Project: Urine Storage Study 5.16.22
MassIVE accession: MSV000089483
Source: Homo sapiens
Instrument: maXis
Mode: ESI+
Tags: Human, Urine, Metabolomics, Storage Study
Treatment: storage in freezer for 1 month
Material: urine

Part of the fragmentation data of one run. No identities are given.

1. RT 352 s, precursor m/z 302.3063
x=88.076; int=12
x=106.085; int=6
x=109.099; int=5
x=284.293; int=15
x=302.307; int=100

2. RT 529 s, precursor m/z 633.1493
x=123.043; int=2
x=223.063; int=4
x=225.039; int=2
x=285.003; int=3
x=301.058; int=3
x=355.068; int=2
x=356.069; int=6
x=357.070; int=8
x=362.021; int=2
x=633.149; int=100

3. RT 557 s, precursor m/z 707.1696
x=123.043; int=2
x=184.073; int=4
x=225.056; int=2
x=355.069; int=6
x=356.074; int=3
x=357.066; int=4
x=358.066; int=3
x=359.027; int=3
x=360.024; int=3
x=707.167; int=100

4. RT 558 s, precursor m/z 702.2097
x=223.063; int=33
x=285.009; int=25
x=299.061; int=34
x=341.018; int=13
x=355.069; int=100
x=356.072; int=32
x=357.068; int=16
x=359.027; int=34
x=371.105; int=17
x=429.090; int=25

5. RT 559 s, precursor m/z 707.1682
x=184.073; int=6
x=195.099; int=4
x=197.077; int=5
x=223.067; int=9
x=225.061; int=3
x=287.005; int=4
x=299.060; int=7
x=355.071; int=12
x=357.067; int=13
x=707.168; int=100

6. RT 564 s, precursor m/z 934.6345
x=415.174; int=74
x=471.238; int=81
x=527.300; int=100
x=528.304; int=33
x=581.238; int=53
x=583.363; int=25
x=637.299; int=45
x=693.363; int=33
x=731.413; int=25
x=749.426; int=26

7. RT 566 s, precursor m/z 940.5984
x=137.057; int=9
x=415.174; int=8
x=471.232; int=15
x=937.579; int=22
x=938.595; int=9
x=940.599; int=100

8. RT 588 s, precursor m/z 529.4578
x=123.041; int=17
x=197.081; int=8
x=209.080; int=9
x=211.093; int=7
x=221.115; int=6
x=223.093; int=6
x=267.124; int=6
x=327.198; int=6
x=527.449; int=8
x=529.457; int=100

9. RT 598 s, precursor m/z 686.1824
x=223.064; int=75
x=225.043; int=53
x=281.051; int=33
x=285.010; int=32
x=299.063; int=86
x=355.071; int=100
x=356.072; int=20
x=357.071; int=21
x=371.098; int=20
x=429.086; int=21

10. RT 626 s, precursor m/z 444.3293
x=121.063; int=65
x=123.040; int=27
x=123.080; int=30
x=133.083; int=29
x=165.091; int=43
x=183.063; int=26
x=233.190; int=31
x=237.112; int=28
x=277.210; int=35
x=444.333; int=100

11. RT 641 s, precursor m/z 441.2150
x=89.059; int=100
x=123.042; int=56
x=133.084; int=62
x=177.111; int=47
x=181.086; int=78
x=235.132; int=57
x=237.110; int=74
x=251.126; int=47
x=277.218; int=45
x=439.223; int=61

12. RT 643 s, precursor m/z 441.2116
x=89.059; int=68
x=114.067; int=53
x=121.064; int=61
x=123.043; int=100
x=133.086; int=93
x=137.057; int=89
x=181.083; int=42
x=193.084; int=52
x=237.112; int=75
x=439.260; int=47

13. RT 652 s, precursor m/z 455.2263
x=123.041; int=100
x=137.061; int=54
x=179.106; int=65
x=183.064; int=53
x=193.084; int=66
x=197.080; int=69
x=209.080; int=62
x=237.113; int=76
x=267.125; int=94
x=455.225; int=58

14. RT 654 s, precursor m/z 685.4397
x=497.273; int=1
x=553.338; int=1
x=609.400; int=1
x=685.439; int=100

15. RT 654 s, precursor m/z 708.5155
x=439.207; int=17
x=495.268; int=70
x=496.272; int=25
x=551.331; int=98
x=552.334; int=34
x=607.394; int=100
x=608.398; int=35
x=663.457; int=81
x=664.461; int=38
x=708.515; int=27

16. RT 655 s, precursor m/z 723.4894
x=495.269; int=22
x=496.270; int=6
x=551.331; int=27
x=552.335; int=8
x=607.394; int=24
x=608.396; int=11
x=663.457; int=14
x=664.462; int=8
x=685.439; int=100
x=686.442; int=31

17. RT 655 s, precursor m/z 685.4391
x=496.272; int=1
x=497.273; int=1
x=553.340; int=1
x=609.397; int=1
x=665.463; int=1
x=685.439; int=100

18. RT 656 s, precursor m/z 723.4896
x=495.269; int=18
x=496.272; int=5
x=551.331; int=21
x=552.335; int=7
x=607.393; int=19
x=608.399; int=8
x=663.457; int=11
x=664.463; int=5
x=685.438; int=100
x=686.443; int=32

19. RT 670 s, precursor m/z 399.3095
x=121.064; int=12
x=123.043; int=13
x=165.091; int=12
x=181.086; int=9
x=193.079; int=7
x=209.081; int=7
x=237.112; int=7
x=251.126; int=6
x=271.155; int=7
x=399.309; int=100

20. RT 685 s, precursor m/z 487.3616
x=123.042; int=18
x=137.057; int=4
x=163.071; int=5
x=181.088; int=9
x=197.080; int=5
x=209.076; int=5
x=211.093; int=5
x=315.177; int=6
x=487.361; int=100

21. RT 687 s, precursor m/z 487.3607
x=121.064; int=6
x=123.042; int=16
x=123.078; int=5
x=137.061; int=6
x=209.078; int=12
x=237.112; int=5
x=281.138; int=7
x=487.363; int=100

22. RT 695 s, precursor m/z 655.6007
x=123.039; int=7
x=181.084; int=3
x=209.078; int=6
x=223.097; int=4
x=235.130; int=4
x=237.109; int=3
x=251.123; int=3
x=267.122; int=3
x=341.152; int=3
x=655.599; int=100

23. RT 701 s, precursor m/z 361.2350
x=123.049; int=6
x=249.111; int=6
x=359.234; int=4
x=361.235; int=100

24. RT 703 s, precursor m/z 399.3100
x=121.064; int=14
x=123.043; int=6
x=137.056; int=5
x=165.089; int=8
x=181.084; int=8
x=193.082; int=5
x=209.078; int=9
x=255.128; int=7
x=271.155; int=9
x=399.308; int=100

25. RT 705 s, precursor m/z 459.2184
x=123.042; int=7
x=181.086; int=8
x=209.081; int=5
x=253.144; int=6
x=255.113; int=5
x=457.350; int=100

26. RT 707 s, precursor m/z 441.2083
x=121.068; int=36
x=123.040; int=100
x=133.084; int=30
x=165.050; int=28
x=181.082; int=52
x=193.082; int=41
x=195.099; int=31
x=253.102; int=31
x=255.122; int=33
x=267.120; int=35

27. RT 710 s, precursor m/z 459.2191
x=123.041; int=13
x=137.058; int=14
x=197.078; int=10
x=255.116; int=7
x=266.104; int=5
x=457.352; int=100
